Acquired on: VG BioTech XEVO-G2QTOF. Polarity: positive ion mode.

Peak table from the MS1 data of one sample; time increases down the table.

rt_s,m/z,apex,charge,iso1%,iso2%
504,91.507,1.4e2,-,-,-
504,158.001,3.2e2,-,-,-
504,141.986,1.4e2,-,-,-
504,140.994,2.2e2,-,-,-
504,148.060,2.1e2,-,-,-
505,169.976,1.7e2,-,-,-
505,94.043,1.5e2,-,-,-
505,142.121,1.7e2,-,-,-
505,153.128,1.6e2,-,-,-
505,149.931,3.0e2,-,-,-
505,147.929,2.5e2,-,-,-
506,171.149,2.1e2,-,-,-
506,227.196,1.4e2,-,-,-
507,284.913,1.5e2,-,-,-
507,132.530,1.3e2,-,-,-
507,90.509,2.2e2,-,-,-
507,227.199,1.6e2,-,-,-
507,130.008,1.6e2,-,-,-
507,114.017,1.3e2,-,-,-
507,190.956,1.7e2,-,-,-
507,335.194,1.6e2,-,-,-
508,335.201,1.5e2,-,-,-
508,109.521,1.3e2,-,-,-
508,158.004,2.3e2,-,-,-
508,188.961,1.9e2,-,-,-
508,147.933,1.6e2,-,-,-
508,417.247,2.6e2,-,-,-
508,435.259,2.2e2,-,-,-
508,131.533,2.1e2,-,-,-
508,143.039,1.4e2,-,-,-
509,279.229,3.0e2,-,-,-
509,213.187,1.5e2,-,-,-
509,169.978,1.7e2,-,-,-
509,190.959,1.4e2,-,-,-
509,113.016,2.5e2,-,-,-
509,491.217,1.9e2,-,-,-
509,110.020,2.8e2,-,-,-
509,418.244,2.0e2,-,-,-
509,435.254,2.8e2,1,26,-
509,148.059,1.5e2,-,-,-
509,190.955,1.3e2,-,-,-
510,223.986,3.1e2,-,-,-
510,142.122,2.0e2,-,-,-
510,335.200,1.5e2,-,-,-
510,417.238,3.5e2,-,-,-
510,476.286,1.7e2,-,-,-
510,498.318,2.7e2,-,-,-
510,476.274,2.3e2,-,-,-
510,114.017,1.4e2,-,-,-
510,165.984,1.4e2,-,-,-
510,223.991,2.0e2,-,-,-
511,186.978,3.1e2,-,-,-
511,149.930,2.7e2,-,-,-
511,491.221,1.4e2,-,-,-
511,186.984,1.5e2,-,-,-
511,147.926,1.2e2,-,-,-
511,153.124,1.3e2,-,-,-
511,282.250,1.3e2,-,-,-
512,195.992,1.4e2,-,-,-
512,99.512,1.4e2,-,-,-
512,165.981,1.2e2,-,-,-
512,190.953,1.4e2,-,-,-
512,110.019,1.9e2,-,-,-
512,181.125,3.6e2,-,-,-
512,451.151,1.8e2,-,-,-
514,213.189,1.3e2,-,-,-
514,297.241,2.7e2,-,-,-
514,163.035,1.7e2,-,-,-
514,171.150,1.5e2,-,-,-
514,91.501,1.4e2,-,-,-
515,101.072,1.3e2,-,-,-
515,148.061,2.1e2,-,-,-
515,130.007,1.9e2,-,-,-
515,142.121,1.5e2,-,-,-
515,156.989,2.2e2,-,-,-
515,131.532,1.9e2,-,-,-
515,223.988,1.8e2,-,-,-
515,94.045,1.3e2,-,-,-
516,213.184,1.2e2,-,-,-
516,158.986,1.7e2,-,-,-
516,141.982,2.7e2,-,-,-
516,140.995,2.0e2,-,-,-
516,149.931,1.9e2,-,-,-
516,110.022,1.3e2,-,-,-
517,281.246,2.1e2,-,-,-
517,158.004,2.0e2,-,-,-
517,186.982,2.8e2,-,-,-
517,126.973,1.4e2,-,-,-
517,112.519,2.8e2,-,-,-
517,213.149,1.3e2,-,-,-
517,335.193,1.2e2,-,-,-
517,142.120,1.5e2,-,-,-
518,195.994,1.4e2,-,-,-
518,91.504,2.0e2,-,-,-
518,251.197,1.6e2,-,-,-
518,284.912,1.9e2,-,-,-
518,110.023,1.8e2,-,-,-
519,147.933,2.4e2,-,-,-
519,163.039,2.3e2,-,-,-
519,112.516,2.0e2,-,-,-
519,213.183,1.4e2,-,-,-
519,227.203,1.5e2,-,-,-
519,140.991,1.2e2,-,-,-
519,188.958,2.4e2,-,-,-
519,281.248,2.1e2,-,-,-
519,295.228,1.8e2,-,-,-
519,153.129,1.2e2,-,-,-
520,297.245,2.7e2,-,-,-
520,131.533,1.8e2,-,-,-
520,111.525,1.6e2,-,-,-
520,130.004,1.8e2,-,-,-
520,281.245,2.0e2,-,-,-
521,190.956,1.7e2,-,-,-
521,153.134,1.3e2,-,-,-
521,518.324,1.9e2,-,-,-
521,182.963,1.2e2,-,-,-
521,186.983,2.4e2,-,-,-
521,91.507,1.4e2,-,-,-
521,451.158,1.3e2,-,-,-
521,295.226,1.3e2,-,-,-
522,163.035,1.3e2,-,-,-
522,381.083,1.2e2,-,-,-
522,223.991,2.1e2,-,-,-
522,279.233,3.9e2,-,-,-
523,223.987,2.6e2,-,-,-
523,142.123,1.6e2,-,-,-
524,163.039,3.0e2,-,-,-
524,94.046,2.0e2,-,-,-
524,284.911,1.5e2,-,-,-
524,188.957,1.8e2,-,-,-
524,148.064,1.3e2,-,-,-
525,113.015,2.2e2,-,-,-
525,451.151,1.4e2,-,-,-
526,110.022,1.3e2,-,-,-
526,453.157,1.2e2,-,-,-
526,112.521,3.2e2,-,-,-
526,295.228,1.2e2,-,-,-
526,281.250,2.0e2,-,-,-
526,227.200,2.3e2,-,-,-
526,342.298,1.3e2,-,-,-
526,158.964,2.2e2,-,-,-
526,157.999,1.7e2,-,-,-
527,169.086,1.5e2,-,-,-
527,195.997,1.5e2,-,-,-
527,518.328,1.3e2,-,-,-
527,279.229,2.0e2,-,-,-
527,451.164,1.4e2,-,-,-
527,140.997,2.1e2,-,-,-
527,140.991,1.6e2,-,-,-
527,453.151,1.4e2,-,-,-
527,149.930,1.4e2,-,-,-
528,131.530,2.1e2,-,-,-
528,158.961,3.0e2,-,-,-
528,281.245,2.3e2,-,-,-
528,147.932,1.5e2,-,-,-
528,128.950,1.3e2,-,-,-
528,227.204,1.4e2,-,-,-
529,114.016,1.8e2,-,-,-
529,223.985,1.6e2,-,-,-
529,241.218,1.4e2,-,-,-
529,94.044,1.3e2,-,-,-
529,131.534,2.2e2,-,-,-
529,251.193,1.6e2,-,-,-
529,158.008,1.5e2,-,-,-
529,449.117,1.5e2,-,-,-
529,139.985,3.4e2,-,-,-
529,151.035,1.4e2,-,-,-
530,158.958,2.7e2,-,-,-
530,186.981,2.4e2,-,-,-
530,182.963,2.0e2,-,-,-
530,111.526,1.6e2,-,-,-
530,169.974,1.3e2,-,-,-
530,156.992,1.8e2,-,-,-
530,99.512,1.3e2,-,-,-
531,149.931,2.5e2,-,-,-
531,94.045,1.9e2,-,-,-
531,335.198,1.8e2,-,-,-
531,130.007,1.3e2,-,-,-
531,451.156,2.1e2,-,-,-
531,132.529,1.4e2,-,-,-
531,128.950,1.2e2,-,-,-
531,279.232,2.3e2,-,-,-
532,190.964,1.2e2,-,-,-
532,255.230,1.2e2,-,-,-
532,110.020,2.9e2,-,-,-
532,190.958,1.6e2,-,-,-
532,281.246,2.4e2,-,-,-
532,91.500,1.3e2,-,-,-
532,195.996,1.2e2,-,-,-
533,158.002,2.2e2,-,-,-
533,451.148,1.6e2,-,-,-
533,142.122,2.0e2,-,-,-
535,163.035,2.0e2,-,-,-
535,353.209,1.6e2,-,-,-
535,353.202,1.4e2,-,-,-
535,279.236,2.0e2,-,-,-
536,163.040,3.3e2,1,20,-
536,284.913,1.2e2,-,-,-
536,99.512,1.6e2,-,-,-
537,342.295,1.4e2,-,-,-
